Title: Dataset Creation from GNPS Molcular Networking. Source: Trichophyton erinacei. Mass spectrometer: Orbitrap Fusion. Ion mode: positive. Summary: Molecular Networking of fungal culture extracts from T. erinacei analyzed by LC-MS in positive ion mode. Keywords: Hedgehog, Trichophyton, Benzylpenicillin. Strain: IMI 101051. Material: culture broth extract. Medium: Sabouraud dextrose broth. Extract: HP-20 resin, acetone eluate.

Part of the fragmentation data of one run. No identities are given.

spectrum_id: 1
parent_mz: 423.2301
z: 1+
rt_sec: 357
x: [166.136,202.148,222.080,257.013,324.094,349.166,350.153,352.138,359.220,406.173]
int: [123,206,229,126,371,999,181,543,442,298]

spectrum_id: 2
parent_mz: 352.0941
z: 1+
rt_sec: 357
x: [120.072,141.160,205.102,233.013,260.105,270.060,288.195,324.139,334.090,335.054]
int: [174,124,533,230,964,181,999,646,488,152]

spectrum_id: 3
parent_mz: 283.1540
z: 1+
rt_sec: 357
x: [211.145,223.158,235.166,236.140,239.116,240.046,247.090,255.103,265.088,266.036]
int: [215,96,159,51,999,157,191,36,215,56]

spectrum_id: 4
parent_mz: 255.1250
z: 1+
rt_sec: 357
x: [171.050,199.159,209.084,210.030,225.144,226.092,227.227,228.236,237.058,238.139]
int: [999,172,839,212,140,234,145,134,773,220]

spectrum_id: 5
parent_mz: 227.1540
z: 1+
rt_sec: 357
x: [137.098,149.097,150.114,163.124,179.067,191.137,192.109,199.146,209.134,210.158]
int: [46,291,30,61,46,749,112,35,999,110]

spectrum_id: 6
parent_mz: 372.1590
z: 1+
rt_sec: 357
x: [238.151,239.173,323.117,324.091,325.167,327.179,344.064,353.193,354.192,355.131]
int: [945,200,376,185,214,195,265,999,723,168]

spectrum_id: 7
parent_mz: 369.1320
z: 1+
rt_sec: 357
x: [159.070,255.089,256.059,321.220,323.158,325.188,339.067,341.129,351.087,352.111]
int: [126,235,124,410,118,286,141,211,999,805]

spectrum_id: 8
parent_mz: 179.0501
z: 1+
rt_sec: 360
x: [127.947,152.098,163.942,174.786,176.135]
int: [999,519,350,376,293]

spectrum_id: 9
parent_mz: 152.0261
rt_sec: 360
x: [94.960,108.265,123.994,134.139]
int: [40,35,41,999]

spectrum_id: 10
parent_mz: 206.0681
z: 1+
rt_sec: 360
x: [167.977,202.041,202.818]
int: [379,893,999]

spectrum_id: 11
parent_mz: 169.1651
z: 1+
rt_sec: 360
x: [70.025,113.132,124.144,141.159,142.090,151.087,152.081,153.981,155.032,163.067]
int: [49,141,741,999,55,48,253,41,53,83]

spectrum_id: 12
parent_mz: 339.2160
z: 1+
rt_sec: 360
x: [141.081,143.183,171.071,240.126,293.177,294.179,311.141,312.130,321.203]
int: [26,54,190,547,77,429,999,45,148]

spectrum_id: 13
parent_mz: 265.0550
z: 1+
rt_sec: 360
x: [206.135,219.117,221.104,222.116,223.049,235.110,236.133,237.103,238.013,247.151]
int: [237,187,101,258,245,188,194,999,190,230]

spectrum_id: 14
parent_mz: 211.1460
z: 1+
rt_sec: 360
x: [167.180,169.092,170.105,182.045,184.940,193.077,194.039,205.054,206.105,207.025]
int: [183,679,226,36,43,999,205,279,339,116]

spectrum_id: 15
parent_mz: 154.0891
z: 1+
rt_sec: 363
x: [70.025,85.000,97.087,110.933,124.156,126.120,127.014,127.882,135.050,145.022]
int: [999,30,124,77,110,119,474,27,24,207]

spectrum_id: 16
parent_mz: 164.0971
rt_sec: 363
x: [90.973,119.088,120.041,121.064,122.039,136.038,136.921,145.119,146.058,147.162]
int: [166,109,348,131,113,999,125,136,261,212]

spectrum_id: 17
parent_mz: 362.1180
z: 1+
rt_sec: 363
x: [236.122,262.030,268.064,291.150,292.097,302.116,320.109,343.181,344.084,345.055]
int: [330,207,736,212,448,508,953,195,999,185]

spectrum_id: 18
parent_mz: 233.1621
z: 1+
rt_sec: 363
x: [70.073,120.123,136.065,172.966,188.094,189.136,203.073,204.042,205.162,215.096]
int: [344,218,454,289,999,200,403,236,280,271]

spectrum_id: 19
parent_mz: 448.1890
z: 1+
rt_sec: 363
x: [258.956,304.223,382.143,383.104,394.148,412.159,413.082,429.223,430.175,431.202]
int: [31,119,482,86,63,271,67,71,999,199]

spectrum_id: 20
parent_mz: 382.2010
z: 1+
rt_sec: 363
x: [150.108,196.082,210.110,211.116,283.136,284.060,336.194,337.153,364.158,365.118]
int: [252,92,286,89,999,191,346,72,60,87]

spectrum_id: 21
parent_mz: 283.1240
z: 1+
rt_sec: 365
x: [211.169,223.154,235.135,236.164,239.107,240.048,247.115,248.071,265.081,266.098]
int: [222,108,158,48,999,175,195,43,221,50]

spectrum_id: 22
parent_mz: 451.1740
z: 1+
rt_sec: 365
x: [304.156,324.119,332.144,352.140,353.127,387.244,422.029,423.200,424.139,434.138]
int: [230,187,320,432,91,110,54,999,176,100]

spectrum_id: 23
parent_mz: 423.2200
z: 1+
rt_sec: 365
x: [202.168,222.165,304.025,324.151,349.166,350.099,352.065,353.030,359.206,406.087]
int: [246,258,139,286,999,145,679,118,378,275]

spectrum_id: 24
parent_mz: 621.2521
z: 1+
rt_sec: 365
x: [507.316,557.098,558.307,576.084,584.201,585.271,598.667,602.206,603.238,604.181]
int: [341,208,359,208,186,185,162,932,999,541]

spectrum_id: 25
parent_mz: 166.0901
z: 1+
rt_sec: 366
x: [55.955,56.940,82.958,85.073,95.066,96.108,123.959,138.000]
int: [350,363,23,999,111,29,37,41]

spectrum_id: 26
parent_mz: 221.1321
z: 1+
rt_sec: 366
x: [110.065,178.056,193.162,203.088,204.131,206.114,207.077,216.130,217.049,218.086]
int: [162,347,174,207,192,999,254,157,148,159]

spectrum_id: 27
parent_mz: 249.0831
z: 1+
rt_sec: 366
x: [204.180,206.080,207.101,219.150,220.053,221.120,222.158,230.137,231.081,232.128]
int: [33,82,33,159,144,999,208,30,43,38]

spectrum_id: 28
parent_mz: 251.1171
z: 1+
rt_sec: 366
x: [204.086,206.048,207.212,208.145,220.122,221.172,222.181,223.121,232.075,233.101]
int: [97,106,201,312,162,246,999,623,206,324]

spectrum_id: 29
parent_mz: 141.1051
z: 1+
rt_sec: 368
x: [69.967,96.102,115.056,124.078,124.917]
int: [224,143,198,999,170]

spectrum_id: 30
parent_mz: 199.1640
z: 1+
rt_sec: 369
x: [80.098,86.064,136.092,137.025,143.064,153.085,154.101,155.140,171.153,181.116]
int: [35,236,999,61,245,645,662,46,315,335]
